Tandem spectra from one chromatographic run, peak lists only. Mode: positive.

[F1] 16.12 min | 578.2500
268.0663|3 321.9609|54 324.0737|5 488.2496|11 518.3483|14 560.2673|100 561.3247|5

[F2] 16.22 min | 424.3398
221.2098|6 245.2179|14 263.2446|18 281.2338|4 361.3922|4 365.2872|100 366.1703|6 379.3541|13 406.2870|28 407.3457|25

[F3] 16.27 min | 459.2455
146.8502|25 313.2144|24 314.2375|4 335.1794|6 378.2493|2 396.3582|5 399.2581|2 401.3030|4 403.1815|14 414.3980|5 415.3370|12 441.2979|15 442.3231|8 459.2498|100

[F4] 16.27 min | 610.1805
149.0440|17 167.0544|4 184.0721|13 221.0829|26 239.0935|13 266.9973|4 281.0498|15 285.0079|29 299.0601|18 344.9743|5 355.0678|100 400.9826|12 415.0339|8 418.9932|5

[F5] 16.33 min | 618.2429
225.9490|87 288.9540|6 305.9335|36 345.9839|14 478.3669|100 479.1601|9 516.3750|6 555.3608|9 558.4952|10 559.3890|7 573.4105|11 574.4252|47 600.3375|94 601.4121|18

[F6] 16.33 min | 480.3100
124.9991|17 163.0146|26 164.0181|9 165.0185|7 181.0249|14 182.0290|5 184.0725|12 284.2644|4 419.2531|9 420.2575|71 421.2599|100

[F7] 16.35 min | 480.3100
339.2471|100 339.8519|6 420.2639|13 421.2452|5 462.2905|12

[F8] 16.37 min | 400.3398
85.0955|16 239.2050|15 240.1961|9 341.2535|100 342.2126|90 342.9854|4 383.2592|6

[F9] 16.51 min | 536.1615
149.0439|56 167.0543|12 184.0721|7 221.0828|14 223.0622|9 225.0409|5 239.0931|5 281.0495|78 299.0600|100 326.9636|6 341.0161|10 344.9742|23 359.0263|16 415.0343|44

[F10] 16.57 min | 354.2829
103.0518|100 175.0863|75 309.2413|4 336.3831|13 337.2239|36

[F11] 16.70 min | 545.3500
184.0646|19 351.1725|6 446.3420|5 451.3644|4 471.3483|5 482.2544|15 485.3041|19 486.3426|100 487.2441|9 489.2659|18 500.3793|20 509.5798|6 527.4225|58 528.3582|32

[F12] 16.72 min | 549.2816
313.2908|9 364.2470|10 435.3490|19 444.4431|13 451.4509|13 485.2495|11 486.3210|12 489.4236|17 491.2713|12 493.3729|31 504.4237|18 530.5099|11 531.4339|100 532.5699|11

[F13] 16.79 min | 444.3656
144.9791|10 238.9432|12 247.2238|4 265.2192|12 283.1897|5 297.1631|5 367.3022|15 381.2470|22 385.2589|29 386.2496|5 399.2606|22 426.2761|12 427.3486|11 444.3715|100

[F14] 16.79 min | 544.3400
104.1065|58 146.9809|11 184.0721|17 339.2873|5 443.0758|3 485.2607|100 544.3342|21

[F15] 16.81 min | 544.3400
184.0121|5 481.3049|4 485.2466|100 486.0572|6 488.2580|4 499.1700|16 526.3386|18

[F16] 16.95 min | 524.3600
183.9792|35 184.9848|11 185.9986|4 504.5807|4 505.3801|100 506.3579|91

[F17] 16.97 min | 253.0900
155.1549|3 161.0917|4 165.1490|3 169.0509|5 177.0690|4 193.0644|12 195.0801|21 197.1004|6 207.1601|13 211.0659|48 217.1807|29 225.2794|7 235.1784|100 236.1793|5

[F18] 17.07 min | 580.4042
184.0316|99 364.3271|5 439.3736|10 482.4686|8 499.4185|6 517.5216|10 521.4117|5 522.3876|100 523.1049|8 524.2494|30 525.4525|5 535.3121|74 562.3955|37 563.3767|10

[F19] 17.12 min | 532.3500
391.3024|14 431.2144|23 486.5259|5 487.2926|100 514.3187|19 515.4368|4

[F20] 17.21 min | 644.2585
225.9354|13 305.8870|3 504.4029|15 581.3958|3 585.4681|4 600.4307|13 608.2552|4 626.2753|100 627.3813|12

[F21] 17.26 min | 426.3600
227.0506|5 241.0909|8 247.2041|16 255.1605|15 265.1962|26 269.1875|22 283.1727|23 297.1833|18 311.1918|20 366.2863|9 367.2535|100 381.3092|53 408.2249|18 409.2152|12

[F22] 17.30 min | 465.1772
213.0073|25 258.9648|100 387.1310|4 409.1045|35 420.2821|5 433.2153|8 447.3635|7 448.1987|4

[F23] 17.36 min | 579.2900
321.8770|12 415.2867|13 438.3520|30 465.2535|95 481.5357|13 516.5097|12 519.4233|17 520.3389|17 521.3396|30 523.2658|35 543.4888|17 561.3541|100 562.2881|28 570.6344|22

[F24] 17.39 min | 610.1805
100.1115|6 149.0440|18 184.0721|24 221.0829|28 239.0933|13 266.9967|5 281.0496|15 285.0079|35 299.0602|20 344.9745|6 355.0677|100 400.9818|12 415.0344|8 418.9930|8

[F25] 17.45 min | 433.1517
215.0436|6 223.0251|4 244.9395|6 271.1707|9 279.0574|21 320.9784|29 322.8486|6 335.1318|83 377.0418|100 415.2310|4

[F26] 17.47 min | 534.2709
433.2121|100 478.2381|19 488.5977|3 489.2909|11

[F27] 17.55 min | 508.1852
104.1070|6 137.0978|4 141.0954|4 149.0447|9 184.0735|7 223.0621|44 225.0415|5 281.0493|28 297.0826|9 299.0597|30 339.2870|7 355.0674|27 367.2821|100 451.0853|5

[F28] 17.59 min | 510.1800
148.9709|7 166.9680|5 183.9757|15 222.9687|8 224.9902|6 297.0710|5 299.0273|12 371.0611|6 372.1150|5 373.0544|32 447.0985|73 464.4270|29 465.1371|100 492.3244|27

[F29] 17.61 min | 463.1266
297.1311|10 308.3656|7 400.2833|5 403.2469|14 407.1429|11 417.2695|7 419.2626|16 420.2696|18 427.2610|4 444.2577|25 445.3439|47 446.1473|100 446.9867|5 454.8019|6

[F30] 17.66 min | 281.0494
151.1121|4 165.1486|6 169.0999|3 179.1235|3 207.1739|3 221.1397|5 235.2455|10 239.2398|5 245.2538|27 246.2482|8 253.3122|3 262.1869|5 263.2281|100 264.2556|18

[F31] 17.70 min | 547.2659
184.1148|18 293.1811|9 362.4376|12 407.0602|8 417.3434|8 442.3304|10 487.4411|13 488.5409|11 489.4090|16 491.2401|24 502.3848|11 528.4158|45 529.4856|100 530.5023|42

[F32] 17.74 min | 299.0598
106.0478|45 109.1005|75 111.0957|56 123.1167|76 123.9550|57 127.1359|60 135.0798|79 139.0429|58 143.0107|72 199.0709|86 225.7826|57 242.0334|48 268.2608|79 281.1891|100

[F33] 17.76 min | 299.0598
199.0932|14 225.2424|7 239.1865|21 243.1827|11 253.2218|7 254.1512|6 256.2862|8 257.1853|14 258.0120|6 263.2864|13 267.2169|29 281.1889|69 282.2490|17 283.0397|100

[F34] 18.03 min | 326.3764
163.0793|2 174.9988|1 250.9221|20 252.0728|1 266.1422|1 267.1287|3 280.3499|1 281.2650|6 284.2189|3 285.1178|1 290.2660|2 308.1756|11 309.2240|8 326.3721|100

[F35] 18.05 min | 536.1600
149.0441|57 167.0545|11 173.0799|4 184.0722|5 221.0832|14 223.0621|11 239.0936|7 281.0498|78 299.0604|100 326.9639|6 341.0160|12 344.9747|23 359.0266|15 415.0347|48

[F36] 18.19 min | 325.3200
123.0230|6 165.1373|5 193.2470|4 195.0597|5 261.2460|4 265.2058|13 267.2156|8 269.2063|7 279.2952|10 280.2489|48 283.3372|4 293.2189|4 307.2133|100 308.1277|9

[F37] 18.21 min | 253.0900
123.1330|6 137.1407|4 141.1200|4 169.0947|9 179.1425|4 193.0406|11 195.0795|25 197.1091|16 207.2028|9 211.0776|60 217.2588|28 225.1883|8 235.1506|100 236.1975|4

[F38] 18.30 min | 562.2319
221.9709|11 421.3944|28 445.1964|12 461.3791|51 462.9444|14 481.2648|15 488.3500|11 499.3419|24 502.2153|31 503.4179|17 504.3214|23 518.5065|12 544.2568|100 545.3445|14

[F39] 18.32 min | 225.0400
85.0104|3 123.1562|5 141.1736|3 151.0457|7 153.1063|4 165.1328|12 169.1671|5 179.2064|15 183.0395|41 189.0901|16 197.1960|15 207.1286|94 208.1374|7 208.9909|100

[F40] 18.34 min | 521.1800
184.1680|36 422.3537|10 447.3660|6 461.0258|24 463.3762|9 475.3695|17 476.3987|33 477.2950|6 489.2737|6 502.4054|100 503.4285|96 504.3407|23 512.3449|8 513.3131|6

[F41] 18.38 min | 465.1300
163.0510|14 179.0461|14 193.0613|17 194.0639|12 213.0510|23 257.0321|44 258.0359|35 259.0115|33 259.0367|26 331.1286|100 377.0895|38 387.1919|52 409.1139|32 433.1514|81

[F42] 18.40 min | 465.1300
257.0301|41 258.0564|27 259.0475|36 343.2592|7 387.1591|57 405.2957|10 409.0928|100 419.2798|14 420.3480|25 429.4251|6 433.1811|92 446.3691|10 447.3682|54 448.1733|27

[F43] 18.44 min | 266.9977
123.0649|9 137.1595|8 151.1555|8 153.1184|5 169.0050|17 193.1572|6 203.1980|6 207.1877|12 211.0347|22 221.1956|15 231.1620|24 239.2629|5 249.1330|100 250.0469|10

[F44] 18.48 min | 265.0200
123.1249|7 137.0060|6 149.1346|6 151.1768|10 163.0049|7 191.1707|8 205.0519|8 207.2127|9 219.2336|9 223.1368|9 229.2401|13 246.2120|33 247.1728|100 248.1428|12

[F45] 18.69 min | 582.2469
244.9960|5 321.0270|15 377.0894|65 433.1514|100

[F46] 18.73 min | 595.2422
184.0706|89 281.2811|28 355.2583|28 495.3121|57 496.3192|63 519.4060|35 531.5143|33 535.3472|47 537.3668|46 548.6103|26 550.6674|29 576.6656|74 577.4582|100 586.5969|36

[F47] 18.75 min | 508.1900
148.9704|9 167.0550|8 223.0670|16 297.0324|25 367.2776|23 371.0627|38 421.2787|24 445.1267|84 448.1628|7 462.4776|26 463.1589|100 489.4302|17 490.3801|49 491.4433|9

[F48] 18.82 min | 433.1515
244.9603|6 289.1663|3 320.9218|25 322.9111|17 377.0864|100 378.1367|5 415.2850|6 416.2459|4 424.8329|5

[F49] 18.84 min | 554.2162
283.3099|7 433.1601|13 451.3901|7 455.4283|5 473.3782|12 480.4184|6 491.3537|40 494.2606|30 496.4211|7 509.4272|48 518.4212|11 535.7152|5 536.4132|44 537.3800|100

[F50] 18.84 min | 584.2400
244.9960|6 321.0269|14 377.0892|62 378.0910|4 379.0948|5 433.1511|100 434.1546|6 435.1570|12

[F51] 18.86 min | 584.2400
433.1454|100 434.1310|7 435.1189|10 539.1719|23 567.4709|5

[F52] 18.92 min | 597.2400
456.4876|67 467.3851|19 515.4125|21 533.5784|35 534.5164|51 536.3031|63 537.5287|32 539.4530|42 551.4210|50 552.5253|43 553.3883|19 578.7523|23 579.4332|100 580.3430|26

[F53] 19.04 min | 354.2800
103.0440|100 175.0819|73 266.9992|24 309.2695|5 336.2565|12 337.2549|36

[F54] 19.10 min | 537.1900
147.0198|19 149.0441|20 165.0301|6 184.0722|10 281.0498|17 282.0503|19 299.0603|24 300.0611|26 321.0271|83 345.9738|6 377.0895|100 416.0347|19 481.1279|15 537.1905|9

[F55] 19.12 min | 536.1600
104.1066|5 149.0441|49 167.0545|8 173.0799|20 184.0722|16 221.0830|11 223.0622|10 281.0498|79 299.0603|100 341.0158|9 344.9747|15 359.0269|14 415.0346|57 503.1052|7

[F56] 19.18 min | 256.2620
71.0690|19 95.1143|17 109.0713|39 111.1380|6 122.9962|19 141.1417|6 196.8682|4 199.1330|7 212.2277|4 214.2150|8 220.2805|20 221.2217|9 238.1982|85 239.2546|100

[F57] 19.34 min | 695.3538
162.8235|5 184.0719|100 185.0747|11 209.7561|5 232.1814|6 379.8836|6 481.4386|6 527.7992|6 532.1611|6 540.7903|6 559.3512|6 571.4742|7 600.0391|6 610.3193|77

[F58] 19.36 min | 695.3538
184.0549|35 510.5457|33 552.5673|18 571.5012|30 597.3975|20 610.3084|83 632.5270|31 635.4161|19 637.4792|38 650.4534|36 660.5428|27 662.2506|24 663.4088|18 677.2887|100

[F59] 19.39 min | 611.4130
149.0442|18 221.0831|31 222.0833|13 239.0932|15 281.0498|12 282.0504|13 285.0077|27 286.0081|18 299.0597|15 300.0592|13 355.0677|80 356.0683|100 401.9827|14 416.0343|12

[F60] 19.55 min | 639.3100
393.0831|5 394.0877|8 395.0889|7 471.1194|4 525.1744|3 526.1801|16 527.1821|33 582.2422|20 583.2445|100 639.3055|16

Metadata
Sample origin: Mus musculus
MS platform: LTQ Orbitrap Velos
Study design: Mouse lungs were collected after infection with wild-type H7N9 influenza virus, mutant H7N9 viruses or mock inoculum. Lipidomics was measured at 1, 2, 4 and 7 days post infection to follow the host lipid response over time.
Time: 1 days
Method: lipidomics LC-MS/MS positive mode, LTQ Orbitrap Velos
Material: lung
Title: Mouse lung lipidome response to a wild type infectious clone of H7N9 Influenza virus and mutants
